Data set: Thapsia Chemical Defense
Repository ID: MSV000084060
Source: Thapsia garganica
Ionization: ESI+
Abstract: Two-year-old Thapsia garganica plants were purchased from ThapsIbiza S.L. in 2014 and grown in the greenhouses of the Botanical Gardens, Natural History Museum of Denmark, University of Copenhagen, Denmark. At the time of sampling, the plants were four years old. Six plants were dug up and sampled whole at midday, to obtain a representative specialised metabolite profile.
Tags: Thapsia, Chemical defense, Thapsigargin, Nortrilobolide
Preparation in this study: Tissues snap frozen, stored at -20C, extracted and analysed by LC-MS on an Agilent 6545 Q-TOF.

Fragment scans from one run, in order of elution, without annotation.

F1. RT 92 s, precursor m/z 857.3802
m/z|RelativeIntensity
138.0915|0.07
303.1339|0.07
422.2067|0.12
454.2342|0.17
482.1898|0.06
497.2173|0.07
498.2231|1.00
587.2858|0.08
645.2894|0.08
663.3009|0.16

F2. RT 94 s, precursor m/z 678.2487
m/z|RelativeIntensity
514.1802|0.01
556.1910|0.03
560.2197|0.01
573.1950|0.01
628.2102|0.21
629.2055|0.01
645.2150|0.02
646.2210|0.46
647.2203|0.05
678.2479|1.00

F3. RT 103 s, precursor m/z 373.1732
m/z|RelativeIntensity
133.0996|0.05
174.0525|0.43
176.0674|0.18
177.0755|0.11
188.0681|0.38
190.0834|1.00
191.0896|0.05
222.1102|0.06
309.1186|0.14
373.1728|0.59

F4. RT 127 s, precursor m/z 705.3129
m/z|RelativeIntensity
494.2300|0.03
504.2127|0.27
553.2419|0.30
554.2501|1.00
554.3349|0.04
555.2541|0.04
623.2511|0.06
641.2612|0.49
673.2885|0.12
705.3032|0.04

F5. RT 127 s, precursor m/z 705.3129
m/z|RelativeIntensity
152.1063|0.15
460.1843|0.14
488.1824|0.43
494.2300|0.11
504.2120|1.00
522.2244|0.14
538.2189|0.43
553.2411|0.13
554.2495|0.18
641.2596|0.16

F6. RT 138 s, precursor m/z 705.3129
m/z|RelativeIntensity
152.1073|0.18
460.1861|0.14
488.1804|0.68
504.2121|1.00
536.2379|0.13
538.2173|0.97
539.2231|0.12
553.2408|0.34
554.2488|0.50
641.2581|0.24

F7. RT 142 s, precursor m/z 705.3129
m/z|RelativeIntensity
460.1861|0.13
488.1819|0.49
504.2135|1.00
531.2032|0.12
536.2388|0.13
538.2189|0.71
539.2258|0.12
553.2426|0.29
554.2497|0.30
641.2607|0.35

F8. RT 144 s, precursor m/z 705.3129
m/z|RelativeIntensity
504.2105|0.03
552.2331|0.05
553.2415|0.09
554.2497|0.44
555.2520|0.03
623.2461|0.02
641.2604|0.36
642.2632|0.02
673.2880|0.13
705.3132|1.00

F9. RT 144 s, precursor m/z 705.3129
m/z|RelativeIntensity
152.1069|0.11
460.1862|0.14
488.1815|0.50
504.2115|1.00
531.2000|0.14
536.2364|0.10
538.2170|0.52
553.2419|0.23
554.2496|0.22
641.2591|0.22

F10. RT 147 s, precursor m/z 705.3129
m/z|RelativeIntensity
504.2108|0.15
552.2343|0.22
553.2407|0.24
554.2490|0.66
591.2228|0.06
623.2480|0.10
641.2605|1.00
642.2642|0.07
673.2874|0.14
705.3088|0.09

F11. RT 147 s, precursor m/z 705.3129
m/z|RelativeIntensity
488.1800|0.39
504.2124|1.00
531.2000|0.17
538.2173|0.45
539.2272|0.18
553.2410|0.29
554.2507|0.37
563.2276|0.22
623.2491|0.16
641.2597|0.64

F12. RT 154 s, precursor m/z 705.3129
m/z|RelativeIntensity
504.2122|0.17
536.2430|0.05
552.2305|0.05
553.2414|0.28
554.2498|1.00
555.2533|0.06
641.2598|0.69
642.2621|0.03
673.2867|0.16
687.2718|0.04

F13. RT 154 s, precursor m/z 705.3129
m/z|RelativeIntensity
241.1337|0.13
488.1818|0.45
494.2294|0.27
504.2123|1.00
522.2211|0.17
536.2386|0.22
538.2185|0.32
553.2443|0.32
554.2501|0.42
641.2593|0.33

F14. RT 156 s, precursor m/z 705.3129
m/z|RelativeIntensity
504.2128|0.06
513.2706|0.01
553.2409|0.04
554.2495|0.32
591.2196|0.01
641.2596|0.24
642.2606|0.01
673.2864|0.10
687.2693|0.01
705.3130|1.00

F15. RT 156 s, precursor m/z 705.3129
m/z|RelativeIntensity
460.1885|0.10
476.2153|0.07
488.1808|0.23
494.2278|0.14
504.2129|1.00
538.2181|0.33
539.2263|0.09
553.2410|0.11
554.2475|0.19
641.2595|0.21

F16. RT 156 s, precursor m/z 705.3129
m/z|RelativeIntensity
504.2120|0.31
536.2387|0.06
552.2347|0.09
553.2416|0.31
554.2498|1.00
555.2524|0.06
641.2599|0.67
642.2634|0.03
673.2868|0.18
705.3109|0.14

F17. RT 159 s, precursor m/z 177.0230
m/z|RelativeIntensity
42.9997|0.16
44.9788|0.14
46.9943|0.20
56.9641|0.38
70.9800|0.16
73.0461|0.18
75.0249|0.18
98.9579|0.07
99.9284|0.27
114.9521|1.00

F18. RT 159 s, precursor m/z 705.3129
m/z|RelativeIntensity
504.2150|0.02
536.2390|0.02
553.2391|0.05
554.2491|0.46
623.2515|0.02
641.2591|0.24
642.2633|0.04
672.2760|0.03
673.2842|0.08
705.3123|1.00

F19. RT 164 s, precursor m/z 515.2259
m/z|RelativeIntensity
83.0100|0.18
111.0407|0.32
157.1006|0.14
179.0837|0.32
245.1173|0.11
249.0883|0.46
267.0985|0.17
267.1352|0.17
327.1559|1.00
355.1524|0.12

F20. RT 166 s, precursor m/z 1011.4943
m/z|RelativeIntensity
83.0100|0.33
111.0409|0.93
157.1008|0.23
179.0828|0.74
239.1036|0.08
249.0883|1.00
267.0988|0.17
267.1346|0.11
327.1564|0.55
355.1514|0.11

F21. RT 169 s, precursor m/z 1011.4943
m/z|RelativeIntensity
249.0883|0.03
327.1554|0.12
355.1508|0.05
415.1703|0.03
517.2404|1.00
517.3561|0.04
518.2427|0.03
1011.4908|0.19

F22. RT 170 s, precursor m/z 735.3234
m/z|RelativeIntensity
271.1435|0.03
552.2330|0.19
583.2529|0.07
584.2597|0.12
639.2439|0.44
671.2718|1.00
672.2767|0.08
703.2974|0.39
704.3004|0.03
735.3195|0.38

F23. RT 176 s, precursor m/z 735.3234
m/z|RelativeIntensity
552.2342|0.08
582.2461|0.03
583.2512|0.10
584.2597|0.31
585.2650|0.03
639.2440|0.26
671.2715|0.36
703.2968|0.20
717.2760|0.03
735.3235|1.00

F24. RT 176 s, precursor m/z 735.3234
m/z|RelativeIntensity
551.2256|0.10
552.2346|0.42
582.2441|0.11
583.2520|0.51
584.2601|0.76
639.2449|1.00
640.2469|0.10
653.2626|0.05
671.2712|0.71
703.2979|0.23

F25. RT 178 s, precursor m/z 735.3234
m/z|RelativeIntensity
297.1588|0.35
551.2258|0.13
552.2344|0.32
582.2438|0.13
583.2505|0.47
584.2599|0.68
639.2450|1.00
671.2703|0.52
703.2974|0.28
717.2764|0.29

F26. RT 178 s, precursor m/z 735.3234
m/z|RelativeIntensity
287.1397|0.36
297.1589|1.00
508.2068|0.32
520.2073|0.35
536.2013|0.96
551.2263|0.76
552.2360|0.86
568.2260|0.29
597.2323|0.26
639.2446|0.91

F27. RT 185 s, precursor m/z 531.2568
m/z|RelativeIntensity
83.0095|0.08
125.0571|0.85
157.1011|0.09
179.0820|0.30
249.0883|0.63
267.0999|0.13
281.1498|0.09
341.1722|1.00
369.1671|0.14
531.2584|0.16

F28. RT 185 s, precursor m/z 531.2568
m/z|RelativeIntensity
83.0097|0.35
111.0040|0.08
125.0572|0.72
157.1011|0.63
179.0821|0.54
249.0884|1.00
267.0989|0.13
281.1500|0.05
341.1740|0.13
369.1661|0.09

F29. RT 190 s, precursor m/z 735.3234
m/z|RelativeIntensity
287.1394|0.18
508.2062|0.22
520.2095|0.20
536.2028|1.00
537.2137|0.19
551.2258|0.54
552.2349|0.49
597.2346|0.42
621.2352|0.20
639.2444|0.50

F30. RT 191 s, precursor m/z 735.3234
m/z|RelativeIntensity
297.1588|0.80
508.2065|0.35
536.2028|1.00
551.2268|0.56
552.2347|0.77
569.2375|0.21
579.2215|0.24
597.2337|0.65
639.2436|0.85
671.2718|0.22

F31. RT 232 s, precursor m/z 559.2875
m/z|RelativeIntensity
83.0100|0.47
111.0044|0.08
111.0413|1.00
157.1007|0.45
179.0828|0.55
249.0882|0.97
267.0977|0.09
267.1345|0.09
327.1558|0.24
355.1507|0.13

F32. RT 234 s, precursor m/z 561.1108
m/z|RelativeIntensity
82.8663|0.79
83.0082|0.37
158.1037|0.41
162.1045|0.63
236.1432|1.00
393.2049|0.43
509.1643|0.83
511.5860|0.40
543.3835|0.39
561.1183|0.77

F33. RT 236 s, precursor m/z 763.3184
m/z|RelativeIntensity
297.1590|0.50
580.2305|0.23
625.2303|1.00
657.2573|0.24
667.2418|0.45
681.2545|0.30
699.2647|0.56
713.2800|0.25
731.2950|0.77
763.3167|0.52

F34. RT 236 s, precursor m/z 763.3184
m/z|RelativeIntensity
226.1458|0.19
253.1328|0.35
281.1276|0.31
293.1288|0.19
295.1436|0.82
296.1502|0.20
297.1597|1.00
580.2301|0.47
607.2197|0.21
625.2280|0.23

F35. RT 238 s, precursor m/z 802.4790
m/z|RelativeIntensity
333.2041|0.03
334.2072|0.02
491.2604|0.12
492.2639|0.14
520.2944|0.01
524.2572|0.02
551.2830|0.02
552.2870|0.05
690.3915|0.02
802.4792|1.00

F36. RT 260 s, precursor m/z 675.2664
m/z|RelativeIntensity
557.2404|0.11
558.2442|0.01
588.2595|0.05
589.2672|0.01
615.2430|0.01
616.2485|0.02
643.2399|0.09
644.2422|0.01
647.2711|0.01
675.2671|1.00

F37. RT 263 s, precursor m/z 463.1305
m/z|RelativeIntensity
149.0442|0.31
167.0536|0.07
207.0323|0.09
223.0630|1.00
281.0508|0.72
297.0819|0.75
355.0691|0.39
371.1007|0.42
429.0881|0.09
445.1192|0.08

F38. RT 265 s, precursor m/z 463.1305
m/z|RelativeIntensity
73.0463|0.13
149.0445|0.19
207.0320|0.29
223.0632|0.74
266.9986|0.15
281.0507|1.00
282.0510|0.04
297.0820|0.04
341.0175|0.05
355.0698|0.25

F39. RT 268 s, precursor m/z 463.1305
m/z|RelativeIntensity
73.0456|0.11
149.0444|0.17
207.0311|0.27
223.0628|0.60
265.0195|0.04
266.9982|0.13
281.0511|1.00
282.0515|0.04
341.0167|0.05
355.0700|0.22

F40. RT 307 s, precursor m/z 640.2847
m/z|RelativeIntensity
465.2278|0.05
466.2314|0.17
480.2484|0.05
481.2545|0.08
504.2465|0.12
522.2575|0.09
538.2524|0.03
565.2432|0.08
566.2474|1.00
567.2509|0.04

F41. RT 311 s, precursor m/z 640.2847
m/z|RelativeIntensity
465.2275|0.05
466.2313|0.15
480.2479|0.04
481.2543|0.09
504.2466|0.11
522.2561|0.08
565.2426|0.08
566.2479|1.00
567.2507|0.05
581.2698|0.06

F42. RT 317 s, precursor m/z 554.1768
m/z|RelativeIntensity
73.0462|0.09
207.0314|0.04
223.0632|0.43
266.9988|0.11
281.0511|0.22
297.0818|0.05
341.0176|0.04
355.0697|1.00
356.0703|0.07
371.1006|0.40

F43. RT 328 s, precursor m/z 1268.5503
m/z|RelativeIntensity
645.2691|0.91
645.3949|0.03
646.2728|1.00
646.3967|0.03
1268.5540|0.36

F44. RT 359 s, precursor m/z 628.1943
m/z|RelativeIntensity
73.0464|1.00
147.0651|0.11
149.0452|0.05
207.0324|0.36
223.0636|0.32
267.0000|0.75
281.0520|0.50
324.9864|0.07
341.0182|0.25
355.0709|0.24

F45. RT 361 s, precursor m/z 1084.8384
m/z|RelativeIntensity
307.2279|0.07
309.2448|0.02
335.2588|0.09
338.3423|0.11
567.4447|0.10
585.4542|1.00
586.4560|0.06
729.4945|0.03
922.7900|0.02
1084.8451|0.16

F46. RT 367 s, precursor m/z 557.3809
m/z|RelativeIntensity
79.0526|0.20
81.0680|0.15
164.1062|0.18
198.1136|0.16
303.1583|0.76
311.2603|0.28
490.2433|0.12
553.9058|0.07
555.1182|0.07
557.3802|1.00

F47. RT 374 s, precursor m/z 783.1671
m/z|RelativeIntensity
404.2541|0.01
583.3151|0.01
778.7488|0.01
783.1683|1.00

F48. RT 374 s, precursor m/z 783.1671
m/z|RelativeIntensity
59.0606|0.02
238.2795|0.01
344.0227|0.01
505.2752|0.02
523.1094|0.02
610.4658|0.02
743.4776|0.01
778.5876|0.01
780.8828|0.01
783.1691|1.00

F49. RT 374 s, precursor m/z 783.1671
m/z|RelativeIntensity
73.0461|0.03
81.0700|0.04
91.0374|0.02
295.1311|0.04
325.0766|0.02
393.3011|0.02
505.2739|0.06
519.2908|0.03
767.8361|0.02
783.1673|1.00

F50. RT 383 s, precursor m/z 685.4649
m/z|RelativeIntensity
81.0685|0.02
111.0446|0.02
123.1157|0.02
137.0608|0.02
137.1324|0.01
349.1992|0.37
349.2932|0.01
350.2021|0.02
405.2242|0.12
685.4658|1.00

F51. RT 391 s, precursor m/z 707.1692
m/z|RelativeIntensity
73.0437|0.05
87.0422|0.05
101.0704|0.06
127.0387|0.08
221.0823|0.05
343.0091|0.06
423.2142|0.02
513.1940|0.03
633.1491|0.01
707.1706|1.00

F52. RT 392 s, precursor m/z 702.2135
m/z|RelativeIntensity
221.0833|0.10
223.0623|0.40
281.0512|0.12
297.0831|0.12
341.0185|0.35
355.0702|0.69
371.1014|1.00
372.1020|0.10
429.0898|0.60
445.1197|0.42

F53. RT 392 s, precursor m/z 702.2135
m/z|RelativeIntensity
45.0323|0.07
73.0468|1.00
147.0649|0.41
207.0323|0.20
223.0643|0.27
266.9996|0.67
281.0508|0.84
324.9865|0.07
341.0187|0.90
355.0714|0.41

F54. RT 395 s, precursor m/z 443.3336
m/z|RelativeIntensity
115.9837|0.04
261.1329|0.17
286.6981|0.04
440.7391|0.01
443.3391|1.00

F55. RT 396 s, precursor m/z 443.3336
m/z|RelativeIntensity
179.1414|0.14
443.3330|1.00

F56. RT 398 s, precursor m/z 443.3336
m/z|RelativeIntensity
104.9182|0.28
441.0135|0.32
443.3375|1.00

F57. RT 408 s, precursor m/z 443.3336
m/z|RelativeIntensity
443.2328|0.32
443.2890|0.07
443.3391|1.00
443.4564|0.04

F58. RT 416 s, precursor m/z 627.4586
m/z|RelativeIntensity
43.0525|0.43
71.0852|0.52
139.1465|0.54
287.1275|0.14
315.1918|0.39
317.2071|0.71
371.2144|0.22
466.0609|0.16
624.4220|0.12
627.4571|1.00

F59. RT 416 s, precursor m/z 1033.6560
m/z|RelativeIntensity
102.0900|0.04
601.5009|0.03
727.4042|0.04
895.5574|0.04
947.5808|0.23
986.6087|0.07
987.6005|0.03
1015.6464|0.02
1016.2740|0.07
1033.6542|1.00

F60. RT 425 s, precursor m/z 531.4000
m/z|RelativeIntensity
60.0426|1.00
74.0581|0.51
191.0435|0.04
528.2996|0.03
528.3616|0.05

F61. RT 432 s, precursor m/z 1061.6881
m/z|RelativeIntensity
519.2943|0.18
810.4824|0.22
933.6066|0.19
935.5823|1.00
973.6320|0.37
974.6423|0.26
975.6107|0.61
1015.6501|0.70
1043.6776|0.22
1061.6885|0.82

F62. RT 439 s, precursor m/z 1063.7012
m/z|RelativeIntensity
102.0906|0.18
186.2219|0.36
937.5876|0.01
979.6305|0.01
992.6467|0.04
1057.5038|0.02
1058.1779|0.03
1059.7651|0.02
1061.5426|0.04
1063.7039|1.00

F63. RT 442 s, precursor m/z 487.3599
m/z|RelativeIntensity
486.8285|0.04
487.3225|0.13
487.3596|1.00
487.4159|0.11
487.5499|0.02
487.8017|0.01
487.8584|0.01

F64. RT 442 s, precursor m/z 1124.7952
m/z|RelativeIntensity
60.0438|0.23
102.0902|1.00
102.9176|0.04
1006.6988|0.02
1124.7983|0.81

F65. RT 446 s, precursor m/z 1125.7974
m/z|RelativeIntensity
60.0438|1.00
60.0826|0.05
61.0468|0.03
101.0706|0.04
102.0915|0.19
105.0705|0.04
171.1146|0.10
327.1815|0.04
573.2026|0.03
1125.7983|0.06

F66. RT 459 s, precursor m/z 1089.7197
m/z|RelativeIntensity
779.5107|0.23
793.4867|0.20
893.5718|0.17
962.6427|0.29
963.6185|0.35
964.6149|0.14
1043.6820|0.36
1053.6359|0.20
1071.7065|0.20
1089.7211|1.00

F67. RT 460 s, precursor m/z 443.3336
m/z|RelativeIntensity
147.0405|0.34
205.0375|0.43
239.2923|0.98
275.1071|0.91
443.3373|1.00

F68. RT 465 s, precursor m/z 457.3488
m/z|RelativeIntensity
186.0844|0.45
451.2025|0.15
457.3431|1.00

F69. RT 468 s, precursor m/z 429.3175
m/z|RelativeIntensity
428.0541|0.10
429.3174|1.00
429.4066|0.05
429.7582|0.04

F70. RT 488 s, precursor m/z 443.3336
m/z|RelativeIntensity
64.0845|0.07
181.9673|0.06
395.7375|0.03
443.3385|1.00

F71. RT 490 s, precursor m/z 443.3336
m/z|RelativeIntensity
57.9882|0.09
261.1331|0.31
261.1742|0.02
261.2077|0.01
440.7341|0.07
440.8103|0.03
440.8452|0.02
443.3279|1.00

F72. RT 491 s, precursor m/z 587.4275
m/z|RelativeIntensity
64.9782|0.24
81.0707|0.90
331.1889|0.31
570.5129|0.11
587.4290|1.00

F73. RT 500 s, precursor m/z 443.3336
m/z|RelativeIntensity
309.1701|0.13
443.3336|1.00

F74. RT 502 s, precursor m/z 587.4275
m/z|RelativeIntensity
158.1861|0.02
249.7270|0.01
275.1572|0.06
331.1867|0.06
503.5053|0.03
524.2631|0.01
584.2479|0.01
585.2925|0.01
587.4286|1.00

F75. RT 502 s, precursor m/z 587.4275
m/z|RelativeIntensity
177.1115|0.05
331.1888|0.03
429.3294|0.02
584.2731|0.02
587.4285|1.00

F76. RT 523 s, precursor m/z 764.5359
m/z|RelativeIntensity
60.0442|0.39
101.0706|0.05
102.0911|1.00
764.5397|0.47

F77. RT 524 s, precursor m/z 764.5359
m/z|RelativeIntensity
60.0438|0.39
101.0704|0.04
102.0911|1.00
764.5402|0.42

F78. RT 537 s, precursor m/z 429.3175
m/z|RelativeIntensity
261.1274|0.55
429.3206|1.00

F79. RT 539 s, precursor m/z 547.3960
m/z|RelativeIntensity
235.1322|1.00
235.2045|0.07
267.0599|0.12

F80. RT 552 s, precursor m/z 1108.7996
m/z|RelativeIntensity
60.0443|0.57
101.0691|0.05
102.0914|1.00
102.1259|0.04
106.1213|0.02
940.4910|0.02
1108.8002|0.58

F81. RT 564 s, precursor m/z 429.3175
m/z|RelativeIntensity
176.6227|0.16
246.5920|0.08
261.6715|0.23
310.8627|0.78
410.1060|0.17
429.3212|1.00

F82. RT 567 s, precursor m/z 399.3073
m/z|RelativeIntensity
68.9648|0.02
186.9976|0.36
399.3082|1.00

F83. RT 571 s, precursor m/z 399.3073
m/z|RelativeIntensity
46.9864|1.00
206.0059|0.11
217.1027|0.26
295.1830|0.84
399.3070|0.29

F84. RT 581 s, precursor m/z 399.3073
m/z|RelativeIntensity
190.1213|1.00
223.1731|0.26
264.1146|0.26
361.0415|0.32

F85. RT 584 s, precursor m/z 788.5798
m/z|RelativeIntensity
60.0446|0.43
102.0913|1.00
788.5804|0.19

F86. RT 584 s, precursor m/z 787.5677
m/z|RelativeIntensity
60.0443|0.58
60.0824|0.02
101.0699|0.03
102.0913|1.00
102.1300|0.04
103.0941|0.08
787.5651|0.11
